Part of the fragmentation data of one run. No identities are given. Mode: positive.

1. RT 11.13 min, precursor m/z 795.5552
198.9761; 100%
199.0300; 30%
284.1247; 27%
292.2811; 28%
331.1640; 29%
430.2516; 31%
705.5247; 31%
721.5070; 86%
721.5648; 39%
722.4938; 56%
791.4684; 26%
792.4988; 49%
793.4570; 41%
793.4906; 35%

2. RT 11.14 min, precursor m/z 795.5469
179.0318; 21%
195.0042; 20%
198.9758; 100%
304.0894; 18%
576.5145; 16%
705.5347; 17%
706.5496; 17%
721.5352; 62%
722.5170; 44%
725.5562; 19%
791.5310; 34%
792.4756; 48%
793.4741; 38%
793.5162; 18%

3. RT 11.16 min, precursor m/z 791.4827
133.0701; 18%
176.9938; 19%
185.9908; 24%
198.9777; 41%
327.2294; 39%
435.1886; 21%
441.2431; 21%
509.2355; 29%
537.2563; 21%
721.5208; 24%
787.6023; 22%
788.5209; 63%
789.5042; 49%
791.4747; 100%

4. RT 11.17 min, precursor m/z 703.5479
117.0800; 11%
137.0665; 37%
168.9751; 10%
377.3474; 12%
378.3069; 15%
391.2942; 26%
562.5097; 11%
563.5017; 16%
564.5355; 11%
589.4720; 51%
699.5560; 12%
700.5121; 13%
700.5615; 10%
703.5493; 100%

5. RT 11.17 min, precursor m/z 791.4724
145.1019; 11%
167.9762; 11%
198.9723; 43%
299.1964; 21%
487.2553; 11%
506.2761; 15%
721.4880; 18%
721.5322; 48%
725.5228; 13%
725.5790; 11%
772.1063; 11%
788.5082; 64%
789.5055; 22%
791.4838; 100%

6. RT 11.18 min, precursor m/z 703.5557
109.1010; 13%
137.0665; 100%
143.0307; 10%
167.9788; 10%
179.0755; 9%
193.0850; 10%
391.2892; 13%
392.2997; 12%
561.5126; 17%
563.4993; 13%
589.4882; 14%
591.4998; 11%
700.4071; 10%
700.4612; 10%

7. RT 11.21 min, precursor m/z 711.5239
137.0712; 8%
164.0071; 16%
343.2222; 16%
377.3232; 16%
378.3064; 10%
395.3177; 9%
413.2721; 70%
414.2677; 9%
414.3452; 12%
549.4858; 19%
571.4718; 9%
669.4441; 8%
709.5554; 12%
711.5287; 100%

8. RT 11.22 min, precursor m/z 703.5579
115.0905; 10%
137.0667; 41%
138.0740; 9%
335.3262; 9%
389.3291; 10%
391.2905; 34%
395.3243; 10%
561.4812; 28%
589.4852; 29%
590.5043; 11%
591.4728; 12%
700.4571; 28%
701.5657; 9%
703.5609; 100%

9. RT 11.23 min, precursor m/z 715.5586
120.9622; 17%
137.0650; 51%
164.0100; 41%
413.2769; 34%
414.2751; 30%
417.3118; 33%
549.4770; 20%
550.4899; 22%
571.4762; 39%
575.4991; 43%
577.5118; 31%
712.5197; 30%
713.5474; 23%
715.5536; 100%

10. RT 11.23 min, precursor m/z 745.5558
149.1340; 10%
163.1601; 8%
195.0011; 100%
240.2367; 9%
462.2941; 8%
549.5079; 14%
579.5092; 9%
603.5536; 64%
604.5339; 46%
633.4241; 29%
633.4644; 9%
634.4054; 11%
635.4449; 17%
745.5494; 54%

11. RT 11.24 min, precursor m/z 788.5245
135.1136; 48%
194.9941; 56%
198.9725; 89%
216.9863; 25%
262.0822; 22%
281.0139; 20%
441.2329; 31%
506.2913; 25%
516.3688; 22%
632.4804; 26%
763.8221; 25%
785.5095; 30%
785.6118; 31%
788.5230; 100%

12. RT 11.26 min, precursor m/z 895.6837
105.0683; 7%
217.0926; 4%
285.2555; 6%
309.3225; 5%
579.3572; 5%
633.9871; 4%
695.5229; 4%
721.5264; 4%
725.5613; 8%
748.5295; 4%
760.4969; 5%
853.6393; 8%
893.7479; 5%
895.6797; 100%

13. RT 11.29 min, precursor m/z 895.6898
171.1210; 6%
217.1051; 5%
299.1273; 5%
348.1046; 8%
543.4822; 5%
724.4587; 5%
760.5125; 6%
827.5718; 5%
827.6804; 6%
828.5348; 7%
874.0654; 6%
893.6177; 8%
893.6750; 10%
895.6901; 100%

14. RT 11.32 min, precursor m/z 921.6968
127.0343; 5%
229.0520; 5%
243.1674; 5%
263.9552; 3%
309.3019; 4%
310.2672; 3%
310.2943; 3%
330.0271; 4%
427.2241; 3%
602.4738; 3%
712.5219; 3%
835.1016; 3%
919.6677; 3%
921.7032; 100%

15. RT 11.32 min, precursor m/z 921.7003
310.2790; 2%
549.5108; 2%
576.1460; 2%
579.1779; 2%
586.4270; 3%
713.5178; 2%
715.0377; 2%
796.5026; 2%
827.4559; 2%
859.9650; 2%
918.7001; 2%
918.9857; 2%
919.1027; 2%
921.7051; 100%

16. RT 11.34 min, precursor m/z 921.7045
195.0018; 5%
216.9861; 3%
223.9179; 5%
239.0990; 5%
496.1816; 3%
681.0277; 5%
760.4907; 4%
788.5220; 5%
819.0121; 3%
871.9991; 5%
918.1924; 3%
919.4150; 4%
920.1329; 3%
921.7152; 100%

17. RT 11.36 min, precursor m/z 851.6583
152.0660; 2%
256.9480; 3%
257.2327; 3%
296.2564; 2%
300.0716; 3%
506.2899; 3%
536.6466; 3%
575.4801; 2%
788.5316; 5%
795.6347; 3%
823.9232; 2%
827.5568; 3%
849.7635; 5%
851.6591; 100%

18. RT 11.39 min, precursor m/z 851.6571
158.9787; 12%
255.9529; 7%
279.0559; 6%
282.2404; 5%
300.0704; 7%
310.2759; 7%
432.2806; 6%
473.3476; 5%
477.3765; 5%
747.9869; 5%
788.5103; 9%
849.5944; 7%
849.6971; 6%
851.6624; 100%

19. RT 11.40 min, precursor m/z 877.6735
114.0534; 2%
135.8302; 3%
164.0117; 2%
198.9740; 2%
226.0886; 2%
603.6531; 2%
668.4240; 3%
773.4076; 2%
796.5281; 2%
805.5253; 2%
811.4657; 2%
814.6245; 2%
831.9467; 3%
877.6735; 100%

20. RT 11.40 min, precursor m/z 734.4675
120.9646; 10%
145.9964; 14%
164.0081; 53%
167.9807; 23%
182.9806; 10%
313.2958; 9%
413.2081; 9%
415.2129; 12%
478.2425; 10%
575.5053; 40%
591.5193; 14%
597.4967; 26%
695.4644; 22%
734.4751; 100%

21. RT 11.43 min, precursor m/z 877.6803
163.9857; 3%
164.1418; 2%
299.1799; 2%
299.9978; 2%
309.2674; 2%
312.2881; 2%
348.1701; 2%
463.2126; 2%
510.2414; 2%
572.4788; 2%
654.9510; 3%
712.5383; 2%
874.7035; 3%
877.6741; 100%

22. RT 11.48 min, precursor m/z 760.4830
167.9776; 27%
185.9950; 26%
195.0044; 95%
299.1961; 13%
413.2032; 13%
441.2589; 12%
456.2266; 12%
478.2326; 14%
587.4621; 15%
617.5261; 14%
718.4502; 10%
757.5342; 13%
758.4719; 13%
760.4747; 100%

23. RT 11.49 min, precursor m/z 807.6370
167.9833; 6%
171.9781; 8%
198.9782; 38%
243.1197; 7%
443.2542; 8%
541.1884; 6%
548.3815; 6%
560.4764; 8%
565.3411; 10%
737.5306; 7%
805.4133; 9%
805.4901; 21%
805.5575; 15%
807.6434; 100%

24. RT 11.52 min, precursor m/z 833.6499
149.0930; 3%
186.0005; 4%
327.2367; 3%
341.1463; 3%
369.3164; 3%
396.0399; 3%
534.2205; 3%
667.5713; 3%
680.3740; 4%
761.4915; 5%
762.5179; 3%
830.6133; 3%
831.5131; 4%
833.6450; 100%

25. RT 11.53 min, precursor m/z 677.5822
115.0858; 100%
116.0735; 11%
137.0666; 22%
309.2838; 11%
333.2898; 15%
351.2991; 38%
352.2892; 22%
359.3042; 12%
369.3037; 54%
377.3160; 25%
378.3044; 22%
387.3168; 14%
395.3285; 23%
675.5533; 13%

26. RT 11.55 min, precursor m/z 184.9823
98.9641; 20%
99.9632; 31%
101.9627; 22%
102.9277; 18%
114.9567; 22%
116.9687; 100%
117.9774; 51%
118.9639; 14%
126.0799; 21%
126.9643; 54%
127.9852; 22%
132.9614; 15%
134.9806; 18%
140.1048; 16%

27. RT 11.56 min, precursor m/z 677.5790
115.0880; 100%
116.0674; 23%
133.0985; 11%
137.0694; 8%
237.2277; 8%
333.2827; 11%
351.2941; 38%
352.2845; 27%
369.3071; 49%
377.3090; 22%
378.2977; 13%
395.3211; 28%
397.3305; 10%
674.5421; 13%

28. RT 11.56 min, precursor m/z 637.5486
115.0851; 100%
157.1015; 19%
159.0776; 20%
201.0067; 15%
311.2927; 15%
319.2888; 29%
341.2790; 18%
351.2483; 12%
352.2870; 32%
373.3374; 13%
593.4255; 15%
634.6303; 18%
635.6019; 12%
635.6610; 13%

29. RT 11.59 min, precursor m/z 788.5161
101.0687; 16%
126.1052; 13%
167.9799; 24%
185.9902; 40%
187.9946; 14%
195.0076; 22%
198.9716; 44%
207.0209; 12%
265.2297; 13%
280.2692; 14%
341.2429; 12%
520.3007; 15%
785.6493; 18%
788.5208; 100%

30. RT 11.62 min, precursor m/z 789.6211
138.1425; 25%
142.9469; 26%
167.9795; 67%
198.9429; 39%
198.9725; 100%
322.1315; 26%
401.2483; 24%
441.2290; 24%
449.1982; 27%
509.2199; 24%
520.2721; 46%
725.5631; 29%
787.5902; 27%
787.6555; 25%

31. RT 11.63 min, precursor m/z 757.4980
133.1038; 6%
167.9791; 10%
185.9859; 7%
195.0028; 100%
197.0094; 7%
299.2051; 6%
441.2369; 8%
478.2288; 12%
563.4900; 8%
613.4864; 7%
711.4540; 8%
713.4626; 22%
714.4702; 22%
757.5054; 10%

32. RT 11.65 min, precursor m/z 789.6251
97.0699; 8%
101.0715; 5%
165.1666; 5%
167.9751; 7%
195.0031; 7%
198.9748; 11%
299.0612; 4%
441.2267; 6%
477.2314; 5%
506.2718; 5%
509.2328; 4%
710.3942; 4%
764.5119; 4%
789.6235; 100%

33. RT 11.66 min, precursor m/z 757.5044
167.9849; 11%
195.0053; 100%
196.0022; 8%
381.2977; 8%
478.2335; 15%
563.5047; 27%
615.4966; 9%
711.4745; 9%
712.3801; 16%
713.3871; 11%
713.4781; 26%
714.4884; 13%
718.4413; 8%
757.5011; 25%

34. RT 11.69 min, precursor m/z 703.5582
115.0861; 17%
119.9517; 10%
137.0402; 11%
137.0692; 49%
180.0440; 10%
377.3147; 16%
391.2918; 13%
561.4653; 22%
561.5084; 12%
562.4775; 12%
589.4897; 39%
590.4927; 10%
686.5693; 11%
703.5516; 100%

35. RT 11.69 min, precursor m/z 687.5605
109.1013; 17%
115.0933; 11%
137.0678; 92%
237.2131; 8%
280.2655; 8%
373.2753; 8%
374.2693; 8%
391.2858; 32%
549.4883; 100%
550.4836; 11%
575.4713; 23%
576.4738; 10%
672.5295; 9%
687.5665; 35%

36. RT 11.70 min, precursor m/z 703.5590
115.0874; 80%
137.0663; 100%
138.0696; 29%
237.2226; 19%
374.2652; 21%
377.3118; 30%
391.2586; 23%
391.3020; 27%
395.3334; 24%
409.2980; 20%
589.4872; 41%
590.4674; 19%
700.6057; 20%
701.5767; 22%

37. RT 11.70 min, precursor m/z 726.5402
113.9303; 26%
120.9645; 56%
164.0094; 100%
196.0593; 70%
210.0637; 28%
218.0820; 46%
219.0839; 32%
230.0729; 32%
232.0914; 36%
250.1000; 43%
422.2603; 33%
427.2153; 33%
562.4753; 42%
563.4835; 38%

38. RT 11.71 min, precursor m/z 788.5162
101.0677; 14%
108.0805; 15%
195.0042; 49%
198.9723; 26%
413.2591; 14%
441.2375; 16%
455.2441; 20%
463.2114; 18%
506.2961; 17%
524.2958; 14%
549.5043; 19%
784.5258; 17%
785.5192; 17%
788.5223; 100%

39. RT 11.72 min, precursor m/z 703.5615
115.0878; 29%
137.0690; 69%
377.3192; 11%
378.3060; 8%
391.2954; 43%
392.2989; 28%
395.3021; 8%
395.3298; 10%
405.3085; 13%
449.2016; 10%
453.2333; 11%
561.4835; 9%
589.4918; 19%
703.5621; 100%

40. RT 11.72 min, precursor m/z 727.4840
97.0964; 10%
120.9630; 15%
137.0691; 8%
164.0083; 16%
218.0806; 11%
238.1026; 9%
250.1066; 21%
330.1789; 9%
357.2303; 8%
413.2708; 15%
561.5043; 8%
724.8264; 8%
725.5361; 14%
727.4803; 100%

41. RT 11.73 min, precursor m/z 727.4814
121.1272; 6%
164.0046; 14%
250.1043; 8%
413.2749; 11%
423.0209; 7%
563.5004; 11%
564.5070; 8%
583.4720; 8%
685.4377; 10%
724.0046; 6%
724.7333; 9%
725.4834; 16%
725.5295; 21%
727.4805; 100%

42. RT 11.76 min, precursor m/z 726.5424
109.0988; 21%
115.0897; 20%
120.9606; 13%
164.0058; 45%
196.0550; 25%
210.0742; 14%
230.0807; 14%
235.0892; 14%
236.0904; 14%
238.1104; 14%
250.1053; 14%
318.1686; 14%
413.2706; 21%
726.5472; 100%

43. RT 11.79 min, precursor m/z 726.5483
164.0135; 16%
196.0616; 46%
218.0805; 18%
238.1104; 29%
250.1036; 21%
276.1521; 11%
304.1540; 10%
305.1708; 10%
306.1607; 15%
386.2400; 14%
413.2963; 14%
646.4806; 11%
694.5282; 14%
726.5475; 100%

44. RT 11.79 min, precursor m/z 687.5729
107.1049; 8%
137.0666; 100%
167.9913; 11%
280.2555; 9%
373.2781; 10%
391.2988; 37%
545.4941; 11%
549.4820; 72%
550.5007; 17%
575.4471; 23%
575.4842; 18%
576.4700; 10%
646.6555; 8%
672.5389; 12%

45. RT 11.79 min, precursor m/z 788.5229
124.0871; 43%
167.9939; 37%
198.9829; 58%
224.0190; 35%
455.2848; 38%
475.1495; 34%
492.2392; 51%
493.2430; 35%
534.2692; 34%
592.4431; 34%
743.5248; 36%
750.3763; 41%
785.5271; 100%
785.6163; 59%

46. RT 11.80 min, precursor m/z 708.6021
115.0882; 37%
120.9698; 28%
133.0997; 25%
137.0622; 17%
164.0036; 92%
377.3358; 20%
395.3177; 28%
413.1991; 23%
413.2858; 18%
549.4786; 100%
571.4651; 47%
611.4830; 18%
669.4504; 28%
669.4961; 17%

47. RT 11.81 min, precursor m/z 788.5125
163.0629; 43%
194.8777; 27%
195.0053; 100%
197.0065; 33%
198.9711; 47%
314.2999; 34%
441.2409; 31%
470.3323; 29%
487.2443; 35%
519.2243; 33%
522.3199; 27%
549.4844; 36%
744.3103; 31%
785.5372; 27%

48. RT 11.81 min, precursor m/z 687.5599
115.0841; 13%
137.0686; 56%
237.2212; 8%
239.2381; 10%
353.2913; 7%
373.2780; 19%
391.2920; 43%
395.3190; 10%
549.4924; 100%
550.4998; 29%
575.4633; 22%
576.4677; 7%
671.5119; 9%
687.5670; 28%

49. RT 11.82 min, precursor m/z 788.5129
167.9795; 100%
198.9722; 63%
216.9961; 41%
253.9941; 49%
311.1590; 39%
319.2292; 34%
369.3399; 37%
379.0579; 35%
441.2357; 61%
463.2179; 37%
506.2422; 35%
537.2523; 35%
747.5031; 37%
786.4768; 47%

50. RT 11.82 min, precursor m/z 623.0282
115.0858; 61%
116.0664; 23%
135.1248; 14%
237.2224; 28%
323.2712; 19%
324.2546; 18%
333.2807; 21%
351.3035; 88%
352.2940; 30%
369.3100; 84%
371.3347; 17%
540.0117; 55%
558.0276; 18%
623.0333; 100%

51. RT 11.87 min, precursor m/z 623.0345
115.0854; 92%
141.0614; 18%
159.9849; 17%
351.3055; 69%
352.3009; 48%
369.3114; 100%
370.3101; 27%
388.3214; 26%
393.9700; 20%
540.0036; 43%
541.0107; 28%
558.0033; 34%
620.5984; 30%
623.0287; 95%

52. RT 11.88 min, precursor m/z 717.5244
135.1149; 11%
137.0730; 5%
149.1299; 5%
219.2074; 5%
237.2166; 7%
265.2466; 8%
280.2663; 5%
339.2850; 4%
551.4911; 6%
575.5013; 100%
576.5069; 42%
577.5148; 17%
714.4939; 6%
715.5565; 14%

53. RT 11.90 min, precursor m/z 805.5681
97.0718; 14%
101.0687; 78%
198.9779; 100%
311.2643; 17%
330.2039; 15%
368.0187; 17%
371.2352; 14%
385.2167; 17%
467.1614; 20%
503.2230; 14%
734.4684; 56%
735.4797; 49%
737.5139; 16%
803.7453; 17%

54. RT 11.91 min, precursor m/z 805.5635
101.0721; 100%
102.1295; 18%
117.0895; 16%
117.9607; 17%
163.1393; 16%
198.9711; 23%
233.2134; 16%
266.9494; 15%
270.0690; 13%
319.2339; 17%
441.0469; 13%
734.4765; 37%
735.4788; 17%
802.2167; 16%

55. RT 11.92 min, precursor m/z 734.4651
120.9658; 60%
135.1159; 12%
164.0063; 100%
167.9805; 13%
301.2163; 9%
355.2969; 16%
381.2984; 9%
413.2010; 15%
415.2126; 10%
478.2151; 18%
575.5052; 96%
597.4974; 58%
615.4926; 18%
695.4590; 36%

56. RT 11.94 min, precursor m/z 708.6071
115.0879; 39%
120.9733; 57%
164.0157; 53%
327.0704; 19%
377.2939; 29%
377.3315; 37%
378.2944; 23%
378.3217; 16%
415.2262; 17%
549.4752; 100%
571.4726; 81%
669.4053; 23%
669.4349; 40%
669.4794; 21%

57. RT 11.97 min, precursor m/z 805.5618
101.0705; 100%
167.9736; 9%
198.9812; 18%
199.9712; 11%
449.2097; 8%
449.9345; 8%
520.3000; 9%
524.2381; 9%
708.5788; 9%
734.4947; 19%
735.4458; 19%
735.5015; 30%
802.2157; 11%
803.1874; 9%

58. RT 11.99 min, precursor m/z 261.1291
109.0629; 9%
113.0407; 9%
152.1199; 9%
181.0669; 6%
201.0980; 10%
202.1399; 10%
208.8879; 12%
211.8821; 11%
222.1402; 8%
259.1768; 6%
261.1280; 100%

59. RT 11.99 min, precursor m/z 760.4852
109.1011; 13%
167.9840; 28%
185.9890; 13%
194.9984; 68%
195.1085; 11%
196.0078; 10%
197.0128; 8%
413.2048; 12%
441.2396; 19%
453.2284; 9%
564.4963; 9%
586.4944; 7%
758.6042; 8%
760.4862; 100%

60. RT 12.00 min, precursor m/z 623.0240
115.0858; 58%
116.0613; 26%
159.0740; 15%
310.9245; 15%
339.3416; 14%
351.2932; 100%
369.3026; 82%
371.3329; 39%
387.3151; 15%
478.9875; 23%
539.9554; 15%
540.0189; 19%
605.5065; 18%
623.0287; 94%

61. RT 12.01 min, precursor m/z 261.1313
176.0871; 4%
185.0981; 10%
200.1065; 12%
225.1307; 9%
230.1630; 11%
244.1838; 11%
245.1570; 6%
259.1706; 10%
261.1319; 100%

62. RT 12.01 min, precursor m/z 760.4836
135.1418; 10%
142.9380; 10%
167.9813; 16%
195.0020; 100%
196.0068; 12%
251.2234; 10%
327.2384; 13%
381.3083; 19%
413.1819; 9%
478.2301; 12%
579.3917; 11%
705.4908; 20%
705.5313; 13%
757.5169; 14%

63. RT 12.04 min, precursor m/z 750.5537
135.1293; 17%
327.0990; 15%
381.3224; 17%
453.2298; 49%
579.3373; 21%
579.3586; 24%
579.4066; 35%
580.3179; 14%
605.5638; 18%
611.4779; 23%
705.5044; 100%
706.5109; 47%
706.5647; 38%
746.6396; 18%

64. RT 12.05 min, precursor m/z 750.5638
272.1030; 18%
327.0730; 34%
453.2147; 41%
454.2199; 14%
579.3010; 24%
579.3511; 42%
579.3884; 27%
580.3652; 14%
605.5051; 16%
605.5568; 14%
705.4979; 100%
706.4493; 18%
706.5037; 52%
748.5270; 14%

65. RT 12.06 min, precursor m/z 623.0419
115.0828; 56%
141.0652; 27%
175.1440; 17%
237.2114; 19%
323.2620; 16%
351.2982; 24%
352.2815; 26%
369.3124; 75%
371.3241; 19%
540.0031; 42%
540.0338; 63%
541.0042; 16%
607.5667; 17%
623.0485; 100%

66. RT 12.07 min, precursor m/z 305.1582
212.2347; 5%
305.1566; 100%

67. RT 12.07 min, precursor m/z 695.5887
115.0856; 100%
116.0724; 41%
116.0921; 18%
133.0977; 16%
159.0775; 19%
367.2932; 11%
377.3268; 41%
378.3135; 33%
379.3068; 11%
395.3337; 47%
396.3121; 15%
551.4813; 18%
693.5692; 35%
693.6087; 26%

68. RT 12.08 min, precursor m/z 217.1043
142.0713; 53%
158.0711; 71%
158.0956; 89%
164.0934; 100%
172.1116; 70%
188.1102; 40%

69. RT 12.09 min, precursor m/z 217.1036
157.0979; 86%
161.1306; 100%
186.0844; 80%

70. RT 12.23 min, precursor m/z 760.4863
167.9799; 15%
185.9894; 20%
195.0059; 22%
327.2308; 9%
381.3015; 15%
395.3141; 8%
413.2050; 16%
441.2341; 10%
478.2322; 19%
506.2624; 11%
589.5173; 8%
604.5209; 8%
717.4587; 8%
760.4869; 100%

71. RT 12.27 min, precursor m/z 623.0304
115.0845; 20%
373.9611; 9%
393.9661; 25%
413.9828; 10%
415.9742; 10%
455.9782; 17%
457.9780; 12%
475.9834; 25%
476.9936; 8%
477.9887; 44%
540.0021; 100%
541.0035; 9%
558.0065; 35%
623.0288; 91%

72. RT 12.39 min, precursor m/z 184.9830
97.9704; 44%
98.9620; 22%
100.9494; 15%
101.9662; 13%
113.9590; 17%
114.9504; 20%
116.9712; 100%
117.9816; 20%
118.9627; 22%
119.9771; 23%
120.9380; 13%
126.9624; 60%
127.9608; 18%
128.9596; 21%

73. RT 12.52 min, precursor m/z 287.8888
156.8689; 18%
156.8892; 20%
172.8606; 100%
180.8887; 22%
189.8745; 22%
190.8686; 40%
200.8680; 25%
201.8653; 36%
202.8713; 33%
208.8806; 43%
219.8690; 16%
224.8970; 26%
226.8907; 92%
264.8724; 17%

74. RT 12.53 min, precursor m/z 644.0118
102.0592; 57%
107.0922; 59%
142.9870; 52%
214.9265; 100%
318.7726; 51%
348.8396; 42%
403.1748; 45%
453.2704; 46%
485.8156; 46%
492.8400; 45%
498.7055; 44%
603.9616; 42%
622.0390; 66%
636.7439; 42%

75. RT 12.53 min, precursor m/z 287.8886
128.8665; 18%
172.8606; 100%
179.8805; 19%
180.8885; 24%
190.8716; 41%
200.8683; 52%
201.8710; 54%
202.8627; 61%
206.8879; 34%
207.8947; 19%
208.8821; 73%
215.9023; 37%
220.8714; 18%
226.8960; 52%

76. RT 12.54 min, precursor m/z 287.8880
143.8619; 32%
156.8724; 26%
172.8589; 100%
174.9049; 31%
188.8728; 37%
190.8701; 69%
199.8679; 34%
200.8687; 32%
201.8675; 27%
202.8710; 38%
208.8805; 41%
224.8951; 33%
226.8943; 74%
246.8663; 29%

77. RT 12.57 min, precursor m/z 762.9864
230.8852; 12%
373.9349; 8%
541.0057; 8%
582.0122; 10%
602.0198; 28%
633.9471; 8%
677.9628; 100%
678.9715; 18%
679.0126; 8%
693.9678; 14%
695.9814; 36%
697.9777; 9%
721.9556; 60%
739.9670; 27%

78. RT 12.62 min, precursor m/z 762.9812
304.3772; 19%
460.1129; 19%
540.0105; 52%
549.9150; 18%
602.0316; 44%
637.9871; 17%
675.0315; 17%
677.9630; 100%
678.9841; 30%
695.9732; 48%
701.9692; 19%
721.9584; 75%
722.9652; 24%
739.9677; 47%

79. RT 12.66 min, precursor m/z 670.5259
115.0770; 7%
368.9954; 4%
495.8195; 5%
539.9809; 4%
541.0425; 4%
542.8337; 4%
602.0151; 8%
616.1756; 4%
621.8835; 6%
622.0161; 100%
623.0253; 33%
624.0156; 10%
624.0722; 6%
640.9802; 7%

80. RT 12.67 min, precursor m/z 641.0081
220.8665; 36%
395.8339; 41%
402.2498; 42%
410.9429; 36%
435.0728; 32%
456.0464; 36%
508.9702; 45%
552.7656; 39%
556.3978; 42%
602.0229; 100%
604.6453; 35%
622.0076; 36%
622.0475; 41%
641.0174; 53%

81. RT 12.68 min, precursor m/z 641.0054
252.9490; 27%
336.7853; 27%
415.7691; 33%
476.9744; 28%
494.7456; 34%
513.1835; 30%
514.8154; 34%
547.8577; 31%
579.9216; 27%
582.7371; 33%
602.0170; 100%
602.9979; 32%
622.0499; 31%
624.0236; 28%

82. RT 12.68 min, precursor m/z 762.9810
167.0461; 19%
477.9903; 30%
540.0085; 76%
602.0270; 90%
622.0400; 29%
677.9700; 100%
678.9595; 23%
693.9581; 26%
695.9800; 98%
719.9686; 20%
721.8873; 29%
721.9597; 63%
722.9463; 29%
739.9629; 23%

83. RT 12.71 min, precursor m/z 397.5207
113.9602; 10%
115.9573; 100%
133.9693; 29%
134.9697; 9%
213.9538; 10%
219.9847; 10%
269.9372; 10%
277.9536; 9%
307.9711; 12%
316.9747; 15%
327.9790; 10%
348.9855; 11%
353.9552; 9%
373.9605; 17%

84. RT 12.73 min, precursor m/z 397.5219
113.9635; 10%
115.9605; 100%
126.9567; 8%
133.9664; 40%
157.9696; 12%
177.9866; 13%
248.8931; 13%
283.9531; 9%
297.9623; 11%
298.9678; 9%
311.9561; 11%
317.2232; 9%
328.9821; 10%
337.9927; 16%

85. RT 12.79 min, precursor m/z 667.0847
270.9793; 1%
290.9176; 1%
373.9492; 1%
427.7550; 1%
475.9865; 2%
477.9902; 2%
525.9537; 2%
539.9946; 10%
558.0331; 2%
602.0092; 2%
621.7623; 1%
622.0368; 100%
623.0208; 14%
624.0298; 4%

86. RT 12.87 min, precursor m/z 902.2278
236.8374; 16%
281.2054; 100%
282.2031; 15%
528.1906; 13%
542.6962; 19%
602.0176; 14%
610.7898; 15%
622.0096; 18%
643.9923; 29%
645.9756; 16%
678.9460; 16%
695.9030; 12%
696.9817; 12%
739.9648; 16%

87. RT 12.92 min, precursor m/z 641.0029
336.8117; 31%
518.0345; 18%
539.9891; 20%
540.0214; 26%
549.7860; 30%
570.6868; 20%
578.9309; 27%
581.9875; 18%
602.0343; 100%
602.1341; 19%
603.0164; 18%
622.0495; 19%
622.0958; 19%
638.0681; 21%

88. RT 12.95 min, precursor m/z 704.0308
429.1106; 10%
443.0870; 8%
464.8198; 10%
478.0194; 7%
520.5167; 11%
595.3342; 12%
602.0031; 27%
602.9861; 8%
640.9935; 10%
643.9922; 100%
645.0134; 10%
646.0244; 9%
654.5647; 8%
685.9189; 10%

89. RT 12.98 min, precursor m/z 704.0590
271.9848; 10%
375.0510; 14%
497.2244; 11%
525.0683; 10%
534.1960; 10%
566.5840; 22%
584.4321; 15%
590.6500; 19%
598.0799; 10%
601.9843; 11%
643.9266; 12%
643.9719; 52%
644.0342; 100%
645.0244; 15%

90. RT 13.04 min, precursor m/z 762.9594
332.1201; 19%
380.8763; 17%
602.0532; 25%
677.9560; 55%
678.9885; 18%
695.9413; 54%
696.0148; 29%
721.8690; 16%
721.9020; 19%
721.9781; 100%
722.9841; 22%
739.9794; 82%
740.9766; 18%
741.9671; 16%

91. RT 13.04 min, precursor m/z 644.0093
194.9771; 10%
236.8362; 16%
324.8696; 13%
334.0760; 12%
360.8411; 11%
505.5005; 18%
540.0291; 10%
602.0292; 32%
603.0280; 28%
603.9880; 15%
617.9653; 14%
618.8933; 12%
637.9185; 10%
644.0115; 100%

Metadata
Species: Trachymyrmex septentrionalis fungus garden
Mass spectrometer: maXis
Study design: Fungus garden extracts from Trachymyrmex septentrionalis ant colonies were profiled by LC-MS/MS to test an ion identity networking workflow. The design is observational across colonies, with methanol blanks and a standard mix.
Extract: dichloromethane-methanol 2:1
Method: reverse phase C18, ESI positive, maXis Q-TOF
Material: fungus garden
Latitude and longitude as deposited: 34.92 N, 79.35 W
Project: IIN - Fungus-growing T. septentrionalis Gardens Extracts LC-MS/MS
Accession: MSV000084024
